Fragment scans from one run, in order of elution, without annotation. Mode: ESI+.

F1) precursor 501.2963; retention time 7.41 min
[97.1002,22]
[120.9647,84]
[145.9937,25]
[165.0932,27]
[165.1561,23]
[308.9411,23]
[339.2922,30]
[341.3100,118]
[342.3070,43]
[361.2741,63]
[362.2782,57]
[363.2915,31]
[378.2131,23]
[381.2872,32]
[443.2480,51]
[459.2124,26]
[459.2481,24]
[461.2614,999]
[462.2581,87]
[477.2213,59]
[495.2351,33]
[495.3058,24]

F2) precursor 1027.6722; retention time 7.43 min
[104.1057,78]
[140.0725,34]
[184.0776,67]
[480.3304,30]
[504.2993,47]
[506.3600,40]
[516.2658,29]
[520.4986,33]
[524.3726,314]
[524.4718,29]
[524.5955,26]
[525.3735,108]
[546.3550,999]
[547.3571,287]
[548.2876,84]
[548.3597,33]
[550.3779,141]
[583.7598,36]
[690.5589,26]
[753.5677,25]
[769.5991,36]
[805.5443,25]

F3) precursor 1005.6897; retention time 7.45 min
[104.1044,14]
[184.0733,30]
[258.1002,15]
[339.2840,16]
[341.3011,23]
[342.3070,30]
[372.2384,20]
[464.3094,30]
[482.3250,118]
[483.3292,35]
[494.3592,19]
[506.3605,32]
[524.1631,16]
[524.3689,999]
[525.3707,251]
[526.3712,66]
[546.3510,69]
[547.3553,16]
[627.5181,19]
[787.1210,17]
[794.5905,15]
[844.5917,17]

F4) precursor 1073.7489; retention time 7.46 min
[87.1000,67]
[104.1058,161]
[176.1180,67]
[177.0907,87]
[184.0783,81]
[366.1490,66]
[520.5051,86]
[524.3757,234]
[546.3531,999]
[547.3587,157]
[548.2911,96]
[549.2941,72]
[549.3346,64]
[550.3881,213]
[600.4271,81]
[1002.5200,87]
[1047.5289,68]
[1057.1887,68]
[1069.7041,100]
[1070.7122,132]
[1071.7291,81]
[1073.7500,67]

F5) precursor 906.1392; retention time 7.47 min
[184.0739,154]
[231.1618,94]
[259.2445,83]
[283.0183,93]
[341.3038,208]
[360.1715,78]
[524.3651,227]
[584.3564,105]
[598.3397,115]
[627.5323,999]
[628.5309,404]
[629.5431,820]
[630.5637,123]
[665.8539,85]
[715.6834,110]
[760.9981,76]
[784.6976,79]
[844.1489,87]
[856.4514,75]
[902.7363,77]
[903.8629,85]
[906.1345,419]

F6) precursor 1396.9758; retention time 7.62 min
[423.3018,11]
[466.3278,999]
[466.4633,11]
[467.3318,245]
[468.3354,58]
[510.3880,49]
[511.3940,16]
[931.6490,249]
[932.6545,104]
[933.6573,33]
[934.6525,11]

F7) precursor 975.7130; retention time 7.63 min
[104.1053,55]
[136.0773,11]
[184.0774,11]
[314.1250,11]
[423.2891,11]
[466.3241,59]
[508.3753,498]
[509.3764,183]
[510.2863,39]
[510.3915,999]
[511.3927,299]
[512.2853,13]
[512.3918,45]

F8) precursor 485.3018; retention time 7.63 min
[145.9977,51]
[176.9924,62]
[188.0341,22]
[192.9658,28]
[228.9748,33]
[294.3144,61]
[308.9501,28]
[310.3060,22]
[312.3282,54]
[313.3192,33]
[341.3033,38]
[342.3035,31]
[364.9683,25]
[382.9758,22]
[427.2530,64]
[443.2199,23]
[445.2674,999]
[446.2672,106]
[448.2585,31]
[448.3202,31]
[461.2346,36]
[479.2539,46]

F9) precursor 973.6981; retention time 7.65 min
[136.0718,45]
[184.0726,45]
[201.1188,31]
[341.3180,37]
[366.1475,30]
[375.1765,32]
[466.3291,110]
[508.3737,999]
[508.4988,32]
[509.3759,399]
[510.2980,94]
[510.3895,925]
[511.2866,68]
[511.3998,145]
[531.2114,38]
[630.6144,45]
[631.3826,37]
[675.8719,40]
[768.5892,39]
[849.5331,32]
[872.5197,32]
[969.4747,30]

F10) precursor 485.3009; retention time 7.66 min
[95.0873,54]
[101.0552,49]
[104.1077,43]
[107.0909,65]
[176.9911,147]
[252.2589,41]
[272.0182,46]
[281.1331,42]
[295.1928,42]
[313.2741,43]
[323.2361,65]
[339.2899,46]
[340.1712,49]
[341.3014,248]
[342.3017,68]
[365.3059,59]
[427.2551,111]
[427.3298,48]
[445.2668,999]
[446.2763,173]
[479.2448,58]
[483.3106,57]

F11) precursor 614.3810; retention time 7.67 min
[126.0545,214]
[138.0536,999]
[139.0565,113]
[144.0652,115]
[168.0658,867]
[186.0752,278]
[187.0806,78]
[204.0862,642]
[252.2695,79]
[253.2672,48]
[264.2678,967]
[265.2664,190]
[282.2758,83]
[283.2803,107]
[366.1390,305]
[367.1550,78]
[490.4939,54]
[502.4990,154]
[503.5073,61]
[505.5239,47]
[520.5076,675]
[521.5099,369]

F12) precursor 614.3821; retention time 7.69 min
[126.0536,120]
[138.0546,811]
[139.0583,84]
[144.0672,95]
[168.0658,700]
[186.0758,310]
[204.0862,443]
[205.0931,52]
[252.2690,82]
[253.2714,55]
[264.2687,999]
[265.2724,209]
[282.2800,67]
[283.2826,73]
[366.1387,269]
[490.4932,109]
[502.5023,204]
[503.5018,55]
[504.5129,70]
[520.5085,589]
[521.5099,236]
[522.5056,57]

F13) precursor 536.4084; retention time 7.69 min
[86.0951,42]
[98.9782,52]
[104.1063,657]
[105.1082,41]
[124.9997,272]
[130.0828,35]
[146.9767,35]
[166.0669,46]
[184.0722,999]
[185.0787,45]
[216.1327,34]
[234.1636,39]
[264.2694,38]
[276.9358,29]
[338.1640,39]
[361.2351,36]
[377.3091,31]
[395.3531,28]
[473.1970,32]
[474.2952,36]
[518.3973,40]
[536.4107,905]

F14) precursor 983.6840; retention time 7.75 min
[185.0742,117]
[199.1358,79]
[247.1377,88]
[274.0895,86]
[321.3317,97]
[366.1500,83]
[418.3040,104]
[445.2643,74]
[464.1075,82]
[470.2411,79]
[474.3303,147]
[475.3352,87]
[479.3527,72]
[492.3438,999]
[493.3451,370]
[495.3634,67]
[506.4878,90]
[521.4869,70]
[604.5273,70]
[707.7933,78]
[712.5314,80]
[857.5626,69]

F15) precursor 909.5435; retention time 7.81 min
[124.0878,114]
[136.0427,85]
[184.0719,402]
[283.0176,999]
[301.0229,88]
[341.3104,171]
[400.7458,86]
[526.2699,80]
[569.2996,117]
[577.5255,82]
[627.5307,180]
[628.5379,223]
[629.5526,466]
[630.5513,135]
[649.5034,106]
[650.5147,110]
[652.5193,97]
[653.5331,110]
[813.5405,83]
[825.5595,78]
[902.4641,93]
[909.5504,504]

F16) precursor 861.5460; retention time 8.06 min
[184.0717,507]
[185.0761,46]
[191.1877,43]
[264.2721,52]
[272.1621,39]
[283.0138,53]
[360.2957,36]
[368.1550,37]
[458.7632,43]
[473.2798,40]
[507.2690,999]
[508.2714,214]
[509.2756,66]
[520.5091,53]
[601.5154,88]
[602.5255,92]
[603.5347,599]
[604.5350,236]
[605.5394,91]
[845.6066,41]
[857.7144,59]
[858.7334,46]

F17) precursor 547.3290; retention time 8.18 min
[86.0950,31]
[136.0744,31]
[165.0894,31]
[184.0695,32]
[263.0509,221]
[264.0599,33]
[319.1047,360]
[319.1471,40]
[320.1180,44]
[329.2383,32]
[372.3688,33]
[375.1704,999]
[376.1760,244]
[377.1755,67]
[393.1869,66]
[431.2355,369]
[432.2319,79]
[433.2304,43]
[487.3020,85]
[509.2843,38]
[531.1530,34]
[545.3827,31]

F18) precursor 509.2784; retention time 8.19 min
[184.0703,20]
[198.9622,8]
[255.2382,9]
[264.0440,8]
[265.0514,9]
[321.1130,12]
[322.1217,7]
[359.1782,8]
[369.3315,11]
[375.1678,8]
[376.1744,16]
[377.1743,38]
[378.1757,12]
[397.1525,12]
[427.3446,10]
[432.2260,8]
[433.2473,8]
[434.2220,8]
[453.2152,121]
[454.2132,35]
[471.2242,22]
[509.2787,999]

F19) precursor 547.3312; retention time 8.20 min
[165.0894,20]
[243.1308,15]
[263.0462,58]
[302.1917,21]
[312.1670,15]
[319.1088,304]
[320.1084,41]
[337.1208,18]
[375.1712,999]
[376.1742,199]
[377.1823,19]
[393.1775,34]
[431.2309,245]
[432.2392,69]
[433.2509,32]
[487.2961,127]
[488.2965,23]
[506.4141,14]
[509.2764,46]
[510.2896,19]
[531.2611,24]
[532.3847,16]

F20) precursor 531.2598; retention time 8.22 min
[154.9396,51]
[216.9692,43]
[257.1078,46]
[312.1132,43]
[319.0932,45]
[327.1518,44]
[389.3027,213]
[390.3111,44]
[417.1917,42]
[419.1971,66]
[420.1492,45]
[440.3138,50]
[477.2323,48]
[502.3252,65]
[531.2585,999]

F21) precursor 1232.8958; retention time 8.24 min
[168.0648,51]
[184.0702,93]
[337.2739,50]
[366.1377,999]
[367.1454,327]
[368.1490,145]
[491.5004,58]
[522.5085,56]
[604.5371,49]
[682.5677,59]
[720.5885,61]
[742.5731,129]
[743.5618,174]
[744.5895,48]
[746.6004,665]
[746.6763,56]
[747.6053,466]
[748.3818,47]
[748.6141,205]
[749.6293,55]
[752.5623,80]
[845.6077,57]

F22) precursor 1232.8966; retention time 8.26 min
[168.0690,79]
[184.0715,314]
[185.0728,60]
[361.2817,70]
[366.1406,999]
[367.1406,400]
[368.1496,161]
[521.5111,60]
[522.4705,56]
[522.5213,63]
[528.1901,67]
[609.5868,61]
[742.5763,155]
[743.5718,111]
[744.5780,72]
[746.6024,819]
[747.6096,373]
[749.6289,56]
[752.6520,64]
[863.6374,56]
[878.4671,54]
[1211.7361,100]

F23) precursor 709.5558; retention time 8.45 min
[91.0555,39]
[184.0733,999]
[185.0785,170]
[186.0744,86]
[219.1772,56]
[277.2104,37]
[299.1579,43]
[341.2888,46]
[350.2182,41]
[353.2666,765]
[354.2729,148]
[361.2745,60]
[379.2814,619]
[380.2825,210]
[381.2810,39]
[433.2523,70]
[435.7116,38]
[529.4675,55]
[565.5396,61]
[566.5566,53]
[593.8245,41]
[652.4700,42]

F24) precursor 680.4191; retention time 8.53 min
[86.0940,32]
[184.0714,126]
[186.0764,26]
[264.2682,22]
[265.1333,22]
[282.2821,24]
[322.2321,22]
[349.7156,26]
[464.3524,24]
[484.3565,26]
[489.3245,23]
[495.2660,80]
[495.4043,23]
[496.2672,32]
[496.3941,41]
[537.5165,25]
[551.3334,210]
[607.3915,146]
[608.3920,31]
[626.1970,22]
[678.4213,29]
[680.4219,999]

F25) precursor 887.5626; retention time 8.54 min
[109.0998,43]
[182.0080,44]
[184.0710,617]
[269.2241,72]
[273.2627,42]
[283.0185,160]
[287.2380,51]
[303.2785,38]
[339.2896,41]
[341.3006,132]
[342.3047,137]
[343.3051,37]
[363.3084,35]
[365.2354,40]
[386.1771,35]
[412.3051,38]
[627.5298,999]
[628.5389,432]
[629.5464,861]
[630.5483,240]
[884.7468,85]
[885.5428,96]

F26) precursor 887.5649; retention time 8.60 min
[95.0893,48]
[113.1463,50]
[117.0694,47]
[184.0736,380]
[185.0758,66]
[203.1828,63]
[247.2477,44]
[269.2245,50]
[283.0211,155]
[289.1345,43]
[341.3059,234]
[343.3096,61]
[361.2849,50]
[389.2216,49]
[625.5081,78]
[627.5329,999]
[627.6747,65]
[628.5336,354]
[629.5468,927]
[630.5519,171]
[884.7542,86]
[885.5422,66]

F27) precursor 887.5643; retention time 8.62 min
[97.0995,41]
[121.1059,46]
[146.9828,41]
[175.1457,41]
[184.0728,355]
[190.1167,40]
[215.1828,45]
[269.2281,59]
[283.0176,128]
[283.0688,43]
[341.3049,500]
[342.3082,68]
[343.2609,57]
[343.3297,40]
[450.3002,44]
[627.5338,999]
[628.5407,464]
[629.5478,711]
[630.5509,182]
[631.5590,56]
[883.7555,60]
[884.7539,65]

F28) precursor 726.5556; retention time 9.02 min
[146.9801,131]
[184.0732,295]
[185.0736,84]
[307.3001,48]
[337.2711,672]
[338.2782,93]
[339.2883,350]
[340.2902,53]
[363.2881,115]
[364.2568,57]
[364.2876,44]
[390.2771,48]
[392.2892,163]
[542.4868,978]
[543.4938,393]
[544.4971,35]
[587.5376,66]
[589.5463,49]
[666.4817,999]
[667.4825,483]
[668.4913,150]
[726.5559,305]

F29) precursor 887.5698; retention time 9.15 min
[175.1487,74]
[184.0736,999]
[185.0739,124]
[203.1805,113]
[243.2032,87]
[269.2280,102]
[283.0188,93]
[289.2541,55]
[341.3091,200]
[342.3138,72]
[364.2808,55]
[437.2624,69]
[508.2427,58]
[627.5351,361]
[628.5319,521]
[629.5375,554]
[630.5519,76]
[784.6004,65]
[883.7255,138]
[884.6464,76]
[884.7428,188]
[887.5574,62]

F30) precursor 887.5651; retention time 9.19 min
[149.1320,51]
[184.0710,999]
[185.0767,70]
[271.2309,47]
[283.0217,73]
[341.3045,229]
[342.3008,104]
[435.3310,55]
[536.0823,45]
[621.5544,51]
[625.5380,68]
[627.5361,346]
[628.5345,305]
[629.5428,366]
[630.5598,140]
[631.5565,57]
[768.3759,45]
[768.5822,56]
[883.7294,47]
[884.7383,201]
[885.5010,72]
[887.5601,69]

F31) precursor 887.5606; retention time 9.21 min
[159.0729,75]
[177.1252,94]
[184.0723,999]
[267.2644,105]
[269.2318,106]
[270.2251,45]
[324.0391,45]
[341.2980,202]
[347.2900,47]
[376.1364,52]
[565.3064,47]
[627.5322,406]
[628.5319,339]
[629.5532,191]
[630.5496,66]
[631.5499,80]
[632.5771,43]
[882.7280,45]
[883.7311,91]
[884.6879,44]
[884.7416,161]
[885.7463,97]

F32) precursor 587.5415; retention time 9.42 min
[104.1073,893]
[147.0045,276]
[165.0920,217]
[181.0235,617]
[184.0699,999]
[185.0779,148]
[240.0958,343]
[240.1263,506]
[249.1184,237]
[250.1179,165]
[296.1794,165]
[314.0896,168]
[346.2690,163]
[347.3192,155]
[456.4193,180]
[529.3587,525]

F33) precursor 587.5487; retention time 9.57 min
[104.1068,191]
[158.0572,40]
[177.0878,98]
[178.0882,53]
[184.0715,208]
[201.0032,48]
[263.1255,43]
[281.1756,56]
[289.1777,56]
[296.1510,40]
[351.1977,40]
[365.3056,36]
[419.2390,48]
[478.2835,56]
[529.3600,133]
[530.3627,73]
[540.5121,35]
[587.5458,999]

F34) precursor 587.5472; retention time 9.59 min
[104.1087,124]
[149.1289,38]
[177.0710,47]
[184.0720,113]
[209.0768,30]
[230.1409,40]
[235.0407,28]
[240.0959,84]
[265.1732,32]
[281.1941,35]
[282.2762,33]
[290.1943,36]
[325.2005,40]
[378.2910,35]
[529.3573,56]
[587.5482,999]

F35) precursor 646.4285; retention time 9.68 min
[137.0458,58]
[184.0732,62]
[207.1009,58]
[207.1497,59]
[216.1402,72]
[218.1513,54]
[232.0919,55]
[234.1461,107]
[262.1371,77]
[280.1532,144]
[281.1707,55]
[298.1763,51]
[318.0549,51]
[474.2841,195]
[509.3957,56]
[535.3257,51]
[568.4016,60]
[586.4138,212]
[587.4041,74]
[590.3978,84]
[644.3990,55]
[646.4291,999]

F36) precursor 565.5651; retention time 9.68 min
[86.0945,79]
[95.0861,65]
[104.1067,207]
[124.9992,146]
[174.1241,68]
[176.1381,76]
[184.0712,312]
[197.0829,270]
[198.0804,68]
[281.2966,428]
[282.2781,665]
[283.2818,251]
[292.2158,80]
[299.2996,380]
[300.3017,95]
[309.3202,146]
[310.3109,999]
[311.3066,195]
[312.3187,75]
[327.3331,172]
[453.2525,63]
[565.5717,73]

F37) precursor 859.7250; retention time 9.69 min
[124.9963,14]
[146.9817,11]
[184.0728,999]
[184.1158,11]
[185.0750,148]
[186.0762,41]
[604.5316,10]
[855.7023,36]
[856.7091,112]
[857.7112,47]
[859.7162,14]

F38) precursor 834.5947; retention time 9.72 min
[184.0731,999]
[185.0762,134]
[236.2372,239]
[237.2424,47]
[252.2657,29]
[254.2463,39]
[264.2697,338]
[265.2687,66]
[282.2783,69]
[361.2732,76]
[462.4666,29]
[474.4643,112]
[492.4778,630]
[493.4813,239]
[494.4890,34]
[776.5934,37]
[777.6108,33]
[816.5872,84]
[817.5814,54]
[831.7023,51]
[832.5742,60]
[834.5996,33]

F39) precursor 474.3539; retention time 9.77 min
[147.1175,40]
[190.0955,36]
[197.0845,46]
[209.1161,38]
[231.0943,64]
[248.0916,34]
[249.0687,302]
[250.0658,43]
[305.1313,718]
[306.1377,78]
[307.1410,89]
[321.1978,52]
[361.1915,999]
[362.1953,149]
[362.2288,126]
[363.2055,40]
[417.2696,76]
[418.2512,34]
[435.3110,43]
[474.3572,255]

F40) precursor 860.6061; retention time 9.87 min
[184.0717,999]
[185.0742,120]
[262.2520,465]
[263.2538,58]
[280.2689,40]
[388.2998,25]
[488.4764,31]
[500.4795,122]
[501.4798,25]
[502.5439,23]
[518.4929,487]
[519.4956,189]
[520.4933,32]
[536.5067,20]
[603.5359,24]
[680.5948,18]
[799.5403,19]
[842.5971,97]
[843.5892,67]
[856.7115,100]
[857.7183,60]
[858.7290,60]

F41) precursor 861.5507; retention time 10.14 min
[184.0729,999]
[185.0744,192]
[186.0760,72]
[262.2517,72]
[267.1241,53]
[281.0025,56]
[341.2930,56]
[415.1749,65]
[416.1836,90]
[471.2349,114]
[472.2324,99]
[527.3120,136]
[528.3011,97]
[563.2245,120]
[675.3596,55]
[676.5720,73]
[791.5631,62]
[799.5480,54]
[857.7166,128]
[858.5911,98]
[858.7244,72]
[861.5552,99]

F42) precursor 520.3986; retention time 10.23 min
[149.0967,108]
[163.1079,56]
[173.0953,55]
[174.0901,57]
[184.0744,126]
[190.1202,90]
[191.1080,246]
[193.1173,69]
[209.1191,157]
[219.0998,61]
[232.1285,170]
[237.1140,72]
[250.1434,999]
[251.1513,197]
[252.1674,56]
[278.1391,146]
[279.1414,61]
[296.1499,185]
[326.2938,56]
[408.2770,167]
[409.2863,55]
[520.3958,189]

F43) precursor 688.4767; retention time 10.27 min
[86.1064,51]
[125.0059,39]
[184.0720,999]
[184.1696,54]
[239.2336,41]
[247.2341,49]
[251.0995,55]
[265.2494,76]
[280.1580,33]
[290.1378,34]
[322.2049,39]
[363.2214,39]
[452.3470,37]
[516.3293,71]
[547.5122,40]
[549.4933,103]
[577.5067,37]
[628.4713,61]
[633.5056,37]
[686.4498,59]
[686.5204,57]
[688.4745,503]

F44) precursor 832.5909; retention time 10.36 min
[86.0996,25]
[146.9801,43]
[184.0728,999]
[185.0740,120]
[361.2801,40]
[647.5013,58]
[648.5250,23]
[649.5056,34]
[650.5101,45]
[651.5304,37]
[652.6089,31]
[653.5944,27]
[771.4946,75]
[773.5042,80]
[774.5131,28]
[776.5871,47]
[828.6652,37]
[829.6833,84]
[830.5604,83]
[830.6661,30]
[830.7021,24]
[832.5814,125]

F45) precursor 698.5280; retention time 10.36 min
[86.0968,34]
[121.1000,60]
[155.0108,35]
[167.1508,34]
[184.0732,582]
[247.2409,37]
[261.2518,32]
[265.2521,58]
[279.2731,144]
[308.2977,53]
[311.2517,85]
[313.2746,44]
[324.2859,33]
[337.2746,357]
[339.2902,999]
[364.2607,263]
[365.2679,42]
[438.3002,33]
[514.4636,255]
[514.5065,38]
[638.4570,233]
[639.4524,47]

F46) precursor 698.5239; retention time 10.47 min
[124.9992,17]
[135.1114,16]
[184.0723,999]
[185.0735,41]
[263.2385,16]
[265.2551,27]
[266.2838,37]
[279.2672,93]
[311.2817,18]
[313.2827,32]
[337.2705,87]
[338.2708,29]
[339.2885,361]
[340.2936,16]
[364.2575,109]
[454.1654,16]
[514.4666,38]
[515.4495,16]
[560.4894,17]
[561.5214,43]
[638.4487,37]
[698.5145,19]

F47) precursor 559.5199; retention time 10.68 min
[543.3714,55]
[559.5169,999]

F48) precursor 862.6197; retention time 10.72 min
[184.0701,307]
[185.0706,57]
[252.2685,70]
[253.2674,60]
[264.2652,739]
[265.2673,166]
[282.2798,117]
[485.3522,63]
[502.4987,140]
[503.5052,46]
[504.3375,40]
[520.5043,999]
[521.5129,176]
[522.5055,42]
[538.5237,36]
[606.3748,38]
[682.5399,73]
[809.5106,63]
[829.5881,35]
[844.6059,180]
[844.6563,71]

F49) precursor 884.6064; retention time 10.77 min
[184.0732,434]
[185.0748,93]
[259.1363,42]
[284.0200,45]
[305.9914,43]
[627.5206,45]
[629.5443,73]
[881.7091,81]
[882.7394,74]
[884.6079,999]

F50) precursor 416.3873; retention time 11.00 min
[151.0972,122]
[152.1086,154]
[166.0693,64]
[187.1380,57]
[189.0068,95]
[226.0629,69]
[416.3902,999]

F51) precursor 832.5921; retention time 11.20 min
[120.9599,42]
[184.0732,999]
[185.0671,49]
[186.0780,59]
[201.1576,46]
[317.1592,56]
[361.2672,77]
[363.2838,44]
[472.3465,49]
[599.5197,40]
[652.6022,40]
[732.5071,81]
[770.5516,68]
[773.4877,49]
[774.5378,42]
[776.5938,41]
[777.5214,43]
[780.5682,49]
[828.5599,41]
[829.6650,89]
[829.7552,45]
[830.5652,474]

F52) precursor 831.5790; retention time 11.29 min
[164.0090,48]
[171.1173,29]
[184.0726,999]
[185.0774,111]
[198.8778,23]
[305.2826,31]
[331.2833,23]
[388.3581,29]
[449.1849,28]
[498.3579,21]
[651.6429,27]
[657.5499,23]
[766.5513,30]
[772.4951,28]
[776.6001,34]
[818.6448,29]
[827.6722,23]
[828.5446,22]
[828.6945,45]
[829.6874,53]
[830.0697,28]
[831.5879,38]

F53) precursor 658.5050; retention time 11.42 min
[182.0902,56]
[190.1201,54]
[195.1016,64]
[239.0556,68]
[265.1586,61]
[289.2143,79]
[297.2020,78]
[370.2260,141]
[371.2373,77]
[432.2271,87]
[434.2623,131]
[435.2451,93]
[437.1991,58]
[500.3541,83]
[544.3525,193]
[545.3624,115]
[546.3854,311]
[547.3719,160]
[656.4859,999]
[658.5018,945]

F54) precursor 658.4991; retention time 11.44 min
[116.0732,58]
[165.1579,63]
[192.1350,40]
[204.0784,49]
[209.0802,34]
[266.1240,45]
[279.1900,36]
[322.1300,52]
[370.7738,35]
[374.2394,36]
[432.2399,90]
[434.2679,35]
[435.2602,68]
[544.3589,220]
[545.3861,42]
[546.3704,50]
[547.3774,60]
[549.3517,36]
[655.4911,71]
[656.4800,438]
[658.4967,999]

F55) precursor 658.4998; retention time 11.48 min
[193.1383,35]
[255.1377,30]
[264.1294,28]
[283.1385,27]
[298.1525,28]
[304.1121,35]
[309.2671,45]
[317.2161,36]
[339.2193,27]
[435.2496,31]
[490.3206,33]
[544.3694,38]
[546.3757,185]
[546.4335,32]
[547.3746,103]
[656.4822,106]
[658.4990,999]

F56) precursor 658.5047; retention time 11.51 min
[135.1125,20]
[169.0887,33]
[205.1109,19]
[223.0612,21]
[227.0907,37]
[228.0944,28]
[266.2903,27]
[299.3044,20]
[309.2870,36]
[339.2815,19]
[355.2095,22]
[417.3025,24]
[434.2468,33]
[526.3578,19]
[546.3788,170]
[572.4794,19]
[613.5815,27]
[655.3860,27]
[655.5040,45]
[656.5045,33]
[656.6286,30]
[658.5015,999]

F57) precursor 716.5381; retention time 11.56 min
[149.0542,28]
[153.0861,29]
[184.0730,999]
[184.1259,35]
[185.0723,34]
[192.0784,29]
[225.0674,38]
[239.2422,36]
[263.2514,41]
[325.2673,25]
[337.2692,26]
[339.2897,39]
[340.2942,124]
[378.2823,35]
[379.2816,22]
[508.4936,26]
[523.5241,26]
[558.5226,39]
[575.5044,44]
[576.5036,28]
[577.5195,151]
[660.5057,35]

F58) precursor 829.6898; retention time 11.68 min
[104.1055,88]
[124.9996,40]
[167.9738,29]
[184.0729,999]
[185.0710,70]
[186.0829,62]
[203.1734,40]
[267.1929,51]
[384.2013,32]
[387.2815,39]
[389.2924,38]
[486.1749,27]
[562.4216,28]
[589.5445,28]
[598.4821,31]
[647.4933,42]
[673.3690,30]
[710.5061,34]
[813.5591,38]
[826.6589,32]
[827.5307,27]
[829.6880,56]

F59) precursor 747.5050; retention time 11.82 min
[95.0842,72]
[97.0628,67]
[121.1023,70]
[122.1044,70]
[184.0726,999]
[185.0699,87]
[249.1724,78]
[266.2517,104]
[268.2653,83]
[341.2976,65]
[359.2616,65]
[361.2709,206]
[387.2899,254]
[439.2221,79]
[603.5724,100]
[605.5500,445]
[606.5583,305]
[607.5735,82]
[609.5132,110]
[703.4633,259]
[704.4637,204]
[747.5159,200]

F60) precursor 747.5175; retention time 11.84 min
[184.0728,954]
[308.2920,62]
[311.3101,61]
[349.2944,57]
[361.2742,657]
[362.2797,105]
[387.2894,70]
[390.2739,248]
[603.5327,283]
[604.5372,90]
[605.5484,999]
[606.5634,346]
[607.5529,88]
[609.5202,262]
[610.5261,60]
[703.4606,184]
[703.5751,59]
[704.4780,123]
[744.5914,251]
[745.5355,69]
[745.5948,226]
[747.5111,445]

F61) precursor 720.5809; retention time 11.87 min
[93.0699,44]
[129.0533,66]
[135.1177,56]
[173.1307,46]
[184.0733,999]
[203.1804,53]
[227.1771,45]
[239.2337,41]
[266.2850,49]
[279.2630,100]
[287.2349,44]
[330.2847,43]
[359.2560,56]
[361.2706,583]
[362.2751,44]
[364.2581,183]
[576.5358,53]
[577.5182,184]
[578.5214,59]
[579.5317,44]
[583.5101,116]
[681.4818,53]

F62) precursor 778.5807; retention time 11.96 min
[120.9632,80]
[146.9807,420]
[184.0750,999]
[185.0758,85]
[337.2711,70]
[387.2958,107]
[389.3051,170]
[575.5100,148]
[577.5167,209]
[597.4870,243]
[598.4828,128]
[599.5001,294]
[635.5398,68]
[721.4796,306]
[722.4746,146]
[723.4939,366]
[733.5116,71]
[774.5426,70]
[774.6223,59]
[775.5358,86]
[775.6414,64]
[776.5699,53]

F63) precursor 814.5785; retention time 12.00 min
[117.0732,32]
[123.1142,41]
[146.9842,34]
[184.0742,999]
[207.9964,58]
[339.2796,45]
[528.3567,26]
[557.8415,30]
[578.5291,25]
[611.5191,25]
[627.5377,57]
[677.5490,24]
[688.4670,26]
[746.5224,45]
[755.4971,94]
[756.4949,42]
[756.5431,39]
[757.5607,38]
[810.5993,104]
[811.6003,52]
[812.5774,61]
[814.5776,137]

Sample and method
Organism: Homo sapiens
Mass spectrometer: maXis
Preparation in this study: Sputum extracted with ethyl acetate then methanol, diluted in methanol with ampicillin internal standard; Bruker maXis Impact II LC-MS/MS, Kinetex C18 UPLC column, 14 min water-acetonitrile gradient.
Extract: ethyl acetate and methanol
Method: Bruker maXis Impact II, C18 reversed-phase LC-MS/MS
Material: sputum
Clinical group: cystic fibrosis
Study: Longitudinal CF Sputum Samples
